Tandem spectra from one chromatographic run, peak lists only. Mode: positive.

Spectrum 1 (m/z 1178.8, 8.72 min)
227.0 999 | 430.9 500 | 362.9 450 | 635.9 377 | 743.5 344 | 742.6 322 | 349.2 305 | 566.9 300 | 780.3 300 | 510.9 278 | 817.3 278 | 54.6 266 | 296.9 261 | 190.3 255 | 195.4 255 | 632.2 255 | 686.3 250 | 690.5 250 | 702.9 250 | 943.2 250 | 641.9 244 | 853.3 244 | 922.7 239 | 1046.9 239 | 499.9 233 | 566.9 233 | 913.2 233 | 90.0 228 | 799.2 228 | 906.8 228 | 437.9 222 | 634.9 222 | 1130.7 222 | 218.9 216 | 431.0 216 | 1093.6 216

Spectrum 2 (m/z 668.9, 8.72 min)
227.0 999 | 159.0 507 | 298.9 345 | 403.3 293 | 408.3 293 | 638.4 288 | 275.1 282 | 82.3 267 | 165.2 267 | 255.7 267 | 281.6 267 | 284.1 267 | 500.8 261 | 228.0 256 | 89.1 251 | 191.1 251 | 312.3 251 | 442.3 246 | 430.9 241 | 153.1 235 | 505.4 235 | 242.8 230 | 240.9 225 | 431.3 220 | 86.0 214 | 91.0 214 | 243.9 209 | 527.4 209 | 455.4 204 | 227.0 199 | 533.1 199 | 668.7 199 | 577.0 194 | 119.8 188 | 173.0 188 | 665.4 188

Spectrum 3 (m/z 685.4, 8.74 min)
685.4 999 | 159.0 503 | 683.1 392 | 661.5 300 | 108.0 248 | 683.6 240 | 346.2 232 | 121.1 228 | 153.4 212 | 231.9 196 | 394.9 196 | 317.2 192 | 373.2 188 | 281.0 184 | 371.2 184 | 384.1 184 | 672.9 184 | 162.9 180 | 219.1 180 | 247.9 180 | 562.9 180 | 151.1 176 | 251.1 176 | 264.9 176 | 282.6 176 | 530.4 176 | 130.0 172 | 560.8 172 | 682.8 172 | 105.6 168 | 243.9 168 | 329.3 168 | 497.3 168 | 655.8 168 | 252.1 164 | 276.1 164

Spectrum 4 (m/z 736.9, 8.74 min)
226.9 999 | 362.9 245 | 99.1 228 | 568.4 216 | 243.7 212 | 422.2 204 | 430.9 196 | 736.5 192 | 165.1 188 | 449.3 188 | 251.1 184 | 427.2 175 | 440.1 175 | 675.8 175 | 736.8 175 | 159.0 171 | 339.2 171 | 472.9 171 | 657.5 171 | 699.9 171 | 730.8 171 | 733.6 171 | 290.1 167 | 371.2 167 | 513.3 167 | 497.3 163 | 123.1 159 | 594.4 159 | 294.9 155 | 380.3 155 | 128.9 151 | 275.1 151 | 380.8 151 | 649.4 151 | 158.9 147 | 264.9 147

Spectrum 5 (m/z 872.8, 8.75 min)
226.9 999 | 228.0 785 | 430.9 473 | 367.9 455 | 240.3 446 | 418.8 446 | 407.2 419 | 573.5 419 | 657.4 419 | 793.3 419 | 731.6 410 | 230.9 401 | 219.1 392 | 534.4 392 | 546.8 392 | 180.1 384 | 230.5 384 | 362.9 384 | 812.8 384 | 279.2 375 | 566.9 375 | 242.9 366 | 366.9 366 | 543.5 366 | 417.2 357 | 261.1 348 | 434.9 348 | 608.4 339 | 177.1 330 | 302.2 330 | 498.9 330 | 590.9 330 | 620.8 330 | 336.9 321 | 374.4 321 | 530.4 321

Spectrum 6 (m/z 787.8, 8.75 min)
227.0 999 | 397.2 547 | 159.0 523 | 556.8 404 | 251.1 333 | 59.5 321 | 59.6 321 | 252.9 321 | 460.9 321 | 80.6 297 | 428.3 291 | 571.6 291 | 243.9 285 | 468.2 285 | 152.9 280 | 286.9 280 | 329.3 280 | 435.3 280 | 688.5 280 | 90.3 268 | 115.6 268 | 781.7 268 | 398.9 262 | 724.6 262 | 371.2 256 | 372.2 256 | 334.2 244 | 379.9 244 | 428.4 244 | 609.4 244 | 786.0 244 | 171.7 238 | 387.3 238 | 621.3 238 | 400.2 232 | 466.9 232

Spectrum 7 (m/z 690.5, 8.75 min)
686.4 999 | 690.5 959 | 690.5 841 | 690.5 723 | 227.9 697 | 687.1 683 | 687.4 683 | 159.0 670 | 251.2 657 | 687.5 657 | 514.5 644 | 362.2 631 | 688.5 631 | 366.9 618 | 184.1 605 | 323.0 605 | 363.0 592 | 420.9 592 | 129.0 579 | 407.6 579 | 434.9 579 | 600.5 579 | 135.0 565 | 623.4 552 | 660.9 552 | 309.3 539 | 322.9 539 | 391.3 539 | 627.5 539 | 666.5 539 | 684.6 539 | 690.5 539 | 150.1 526 | 235.1 526 | 240.9 526 | 333.2 526

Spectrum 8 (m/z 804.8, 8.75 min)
227.0 999 | 482.3 617 | 353.2 442 | 554.3 429 | 772.0 389 | 75.5 375 | 362.9 369 | 259.2 362 | 133.0 355 | 802.5 349 | 228.0 329 | 159.0 322 | 138.7 315 | 259.1 315 | 375.1 315 | 588.3 315 | 371.2 302 | 801.7 302 | 363.0 295 | 467.1 295 | 487.4 295 | 783.9 295 | 800.6 295 | 802.0 295 | 215.1 288 | 303.2 288 | 636.4 288 | 717.7 288 | 624.8 282 | 740.8 282 | 159.0 275 | 227.1 275 | 369.0 275 | 612.5 275 | 676.9 268 | 801.5 268

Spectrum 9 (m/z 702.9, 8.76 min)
159.0 999 | 227.0 933 | 362.9 214 | 230.9 143 | 670.5 108 | 144.1 106 | 91.0 101 | 409.3 97 | 682.5 95 | 67.2 93 | 503.6 93 | 417.3 90 | 163.2 88 | 229.0 88 | 495.3 88 | 456.9 86 | 263.2 84 | 382.8 84 | 642.0 84 | 56.5 82 | 129.1 82 | 168.8 82 | 201.0 82 | 252.9 82 | 308.2 82 | 398.9 82 | 659.5 82 | 116.3 80 | 188.9 80 | 312.3 80 | 523.3 80 | 672.8 80 | 700.0 80 | 68.0 79 | 119.5 79 | 150.4 79

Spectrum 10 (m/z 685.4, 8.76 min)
685.4 999 | 683.6 253 | 682.6 229 | 683.2 225 | 638.4 193 | 425.4 190 | 575.9 190 | 159.0 186 | 243.9 183 | 685.6 183 | 230.9 172 | 268.4 172 | 386.6 172 | 663.8 169 | 667.9 169 | 573.5 165 | 683.4 165 | 685.6 165 | 184.9 158 | 334.9 158 | 441.4 158 | 197.1 155 | 399.9 155 | 200.1 151 | 650.4 148 | 227.0 144 | 683.5 144 | 124.1 134 | 413.2 134 | 449.3 134 | 460.8 134 | 544.4 134 | 193.1 130 | 266.0 130 | 301.2 127 | 589.4 127

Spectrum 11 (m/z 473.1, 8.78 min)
172.1 999 | 473.4 550 | 116.1 538 | 473.4 348 | 423.2 329 | 74.1 316 | 167.0 316 | 387.2 316 | 471.3 310 | 176.1 303 | 87.4 297 | 50.0 285 | 281.0 285 | 473.3 285 | 155.7 278 | 399.9 272 | 415.2 266 | 152.8 259 | 244.9 259 | 470.4 259 | 172.2 253 | 430.3 247 | 173.1 240 | 419.3 240 | 386.2 228 | 471.2 228 | 130.1 202 | 471.4 196 | 291.2 183 | 330.9 177 | 359.1 171 | 52.7 158 | 311.2 139 | 289.8 107 | 159.0 70 | 191.1 57

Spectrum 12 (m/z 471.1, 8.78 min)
172.1 999 | 116.1 461 | 469.4 444 | 471.4 391 | 337.1 315 | 422.4 292 | 130.0 280 | 184.9 269 | 208.1 251 | 244.0 251 | 173.1 222 | 236.9 222 | 243.9 222 | 286.0 222 | 471.1 222 | 159.0 210 | 174.1 210 | 139.1 205 | 339.2 205 | 176.7 199 | 186.7 199 | 469.3 199 | 468.5 193 | 471.4 175 | 287.1 164 | 129.0 158 | 160.2 158 | 288.0 158 | 215.1 146 | 67.5 105 | 469.3 105 | 468.9 93 | 172.5 88 | 469.5 88 | 335.3 58

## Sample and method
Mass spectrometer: maXis
Study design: Fractions of extracts from 39 marine-derived actinomycete bacterial strains were analysed by LC-MS for natural product discovery. Solvent blanks are interspersed between samples. No experimental comparison is designed.
Run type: blank
Study: ICBG Stuffs Upload
Keywords: proteomics
Accession: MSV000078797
